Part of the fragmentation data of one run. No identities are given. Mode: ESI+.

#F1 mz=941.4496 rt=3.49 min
strong (>30%): 212.103 269.107 311.172 316.166 455.172 765.336
medium (5-30%): 213.124 283.177 328.199 463.230 495.202 626.291 767.387 924.422

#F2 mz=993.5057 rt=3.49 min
strong (>30%): 272.172 298.151 463.230
medium (5-30%): 464.233
weak (<5%): 213.123 299.155 304.144 330.123 364.162 445.220 495.203

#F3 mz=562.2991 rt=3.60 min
strong (>30%): 272.172 298.151
medium (5-30%): 213.123 273.176 299.155 463.230 562.299
weak (<5%): 127.098 173.103 199.083 252.146

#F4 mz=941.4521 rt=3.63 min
strong (>30%): 212.103 269.107 311.172 316.166 455.171 765.336
medium (5-30%): 283.176 309.102 328.198 626.293 631.287 748.310 767.387 924.426

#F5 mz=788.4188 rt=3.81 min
strong (>30%): 286.187 312.167 477.246
medium (5-30%): 213.123 478.250
weak (<5%): 287.191 303.228 313.170 364.163 459.235 623.304

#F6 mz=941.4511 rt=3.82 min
strong (>30%): 212.103 269.107 311.171 316.166 455.171 765.336
medium (5-30%): 283.177 309.102 328.198 626.293 631.287 748.309 767.388 924.425

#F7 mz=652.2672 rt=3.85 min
strong (>30%): 261.127 554.290
medium (5-30%): 198.076 294.170 359.104 458.196 536.279 537.259 555.293
weak (<5%): 184.097 227.139 262.130 303.228 325.116

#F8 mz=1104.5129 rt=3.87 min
strong (>30%): 212.103 269.107 311.171 316.166
medium (5-30%): 186.124 210.087 283.176 312.166 323.135 328.198 394.209 477.246 618.236 789.357

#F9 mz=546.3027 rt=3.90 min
strong (>30%): 355.245 381.225 546.304
medium (5-30%): 213.124 252.146 356.249 363.214 382.228
weak (<5%): 198.076 214.127 226.166 294.170 316.152 528.294

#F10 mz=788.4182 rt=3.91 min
strong (>30%): 286.187 312.167 477.246
medium (5-30%): 213.124 313.169 478.249
weak (<5%): 114.128 212.103 258.156 287.191 334.149 459.236 696.294 697.288

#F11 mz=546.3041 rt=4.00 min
strong (>30%): 355.245 381.225 546.303
medium (5-30%): 213.123 277.122 349.105 356.249 363.214 382.228
weak (<5%): 214.128 226.166 242.085 252.145 529.167

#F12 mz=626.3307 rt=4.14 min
strong (>30%): 403.245 429.225 594.304
medium (5-30%): 404.249 411.214 430.228 443.240 595.306
weak (<5%): 252.145 316.152 334.162 385.235 435.271 576.294

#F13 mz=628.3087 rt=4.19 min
strong (>30%): 316.152
medium (5-30%): 317.155 335.147

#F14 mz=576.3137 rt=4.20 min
strong (>30%): 272.172 298.151 385.256 411.235 576.315
medium (5-30%): 226.107 252.146 386.259 399.192 400.195 412.239 417.202 418.205
weak (<5%): 127.098

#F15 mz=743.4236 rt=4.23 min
strong (>30%): 192.102 220.097 291.170 319.165
medium (5-30%): 221.101 231.170 292.174 450.258
weak (<5%): 150.091 232.133 260.128 273.159 320.169 432.250

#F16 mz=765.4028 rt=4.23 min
strong (>30%): 472.242
medium (5-30%): 359.158 473.246

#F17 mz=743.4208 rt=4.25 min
strong (>30%): 192.102 220.097 291.170 319.165
medium (5-30%): 231.171 260.128 292.174 450.257
weak (<5%): 150.091 221.100 273.160 294.169 320.168 432.250

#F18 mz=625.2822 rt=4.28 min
strong (>30%): 332.125 350.128 373.144 625.278
medium (5-30%): 210.044 213.123 294.170 316.152 333.128 351.132 417.260 435.217 443.240 461.197

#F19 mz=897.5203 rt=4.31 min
strong (>30%): 198.076 294.170
medium (5-30%): 180.065 199.112 217.122 241.122 258.149 259.133 276.159 277.143 295.173
weak (<5%): 121.028 152.071 154.086

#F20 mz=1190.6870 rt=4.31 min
strong (>30%): 198.076 294.170
medium (5-30%): 180.066 259.133 276.160 277.144
weak (<5%): 199.112 217.122 241.122 258.149 295.173

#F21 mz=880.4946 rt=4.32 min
strong (>30%): 198.076 294.170
medium (5-30%): 121.028 139.112 152.071 180.066 199.112 217.122 241.122 258.149 259.133 276.159 277.143
weak (<5%): 156.066

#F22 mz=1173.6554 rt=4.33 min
strong (>30%): 198.076 294.170
medium (5-30%): 139.112 180.066 217.122 241.122 258.149 259.133 276.160 277.144
weak (<5%): 121.028 152.071 199.112 295.174

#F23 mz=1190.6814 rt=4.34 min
strong (>30%): 198.076 294.170
medium (5-30%): 139.112 259.133 276.159 277.143 295.173
weak (<5%): 156.065 180.066 217.122 241.122 258.149

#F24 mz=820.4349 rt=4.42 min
strong (>30%): 464.239 492.234
medium (5-30%): 335.197 363.192 366.130 414.202 446.229 474.224 493.238 510.245
weak (<5%): 214.071 431.217 460.209 465.244

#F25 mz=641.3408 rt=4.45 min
strong (>30%): 348.178
medium (5-30%): 210.074 316.152 349.182

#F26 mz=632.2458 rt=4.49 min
strong (>30%): 339.083 632.246
medium (5-30%): 186.058 187.087 305.096 340.087
weak (<5%): 142.069 204.048 221.075 338.134 338.178 340.150

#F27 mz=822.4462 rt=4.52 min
strong (>30%): 200.092 464.240 492.234
medium (5-30%): 140.071 182.081 278.175 296.186 335.197 363.192 446.229 465.243 474.224 493.238 510.245

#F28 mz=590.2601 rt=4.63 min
strong (>30%): 121.065 261.076
medium (5-30%): 141.018 149.060 163.075 198.076 279.086 399.272 425.251
weak (<5%): 122.068 215.070 243.065 259.133 276.159

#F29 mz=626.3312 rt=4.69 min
strong (>30%): 417.261 443.240 608.319
medium (5-30%): 213.123 403.246 418.264 425.229 429.225 444.243 594.304 609.323
weak (<5%): 266.161 411.214 460.238

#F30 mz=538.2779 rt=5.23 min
strong (>30%): 335.197 363.192 446.229
medium (5-30%): 123.080 186.076 251.067 336.200 366.129 414.204 447.232 454.222 464.240 474.224 492.235

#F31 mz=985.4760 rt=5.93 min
strong (>30%): 207.076 326.135 373.176 492.234
medium (5-30%): 161.071 242.175 428.219 474.224 680.292 861.437 893.467 903.449 907.442 939.471

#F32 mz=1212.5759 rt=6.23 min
strong (>30%): 818.330 1212.576
medium (5-30%): 674.276 801.304 933.355 1168.552
weak (<5%): 701.999 775.700 782.306 786.664 800.321 1026.363 1065.526 1194.572

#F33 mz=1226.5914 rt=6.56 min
strong (>30%): 818.330 1226.591
medium (5-30%): 801.300 933.358 1182.567
weak (<5%): 556.200 674.279 731.302 800.318 819.334 1139.560 1167.557 1208.582 1209.577

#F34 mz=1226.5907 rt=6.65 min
strong (>30%): 818.329 1226.592
medium (5-30%): 801.301 819.333 1182.571 1208.582
weak (<5%): 674.278 689.291 700.261 731.296 782.311 800.319 933.360 1167.551

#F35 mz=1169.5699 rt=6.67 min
strong (>30%): 761.308 1169.571
medium (5-30%): 762.309 876.336 1125.550 1151.564
weak (<5%): 556.203 587.246 632.268 743.299 859.315 1022.515 1040.525 1081.558

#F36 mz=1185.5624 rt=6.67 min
strong (>30%): 777.302 1185.566
medium (5-30%): 405.857 690.271 874.305 892.328 1112.551 1141.531
weak (<5%): 113.873 140.992 162.091 1155.522 1167.552 1168.558

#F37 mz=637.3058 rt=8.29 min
strong (>30%): 525.180 581.243
medium (5-30%): 337.024 393.086 469.118 526.184 582.247 637.306

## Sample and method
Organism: Streptomyces sp.
Instrument: Q Exactive
Method: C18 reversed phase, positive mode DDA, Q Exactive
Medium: ISP-2 agar
Extract: methanol
Time: 14 days
Material: culture extract
Title: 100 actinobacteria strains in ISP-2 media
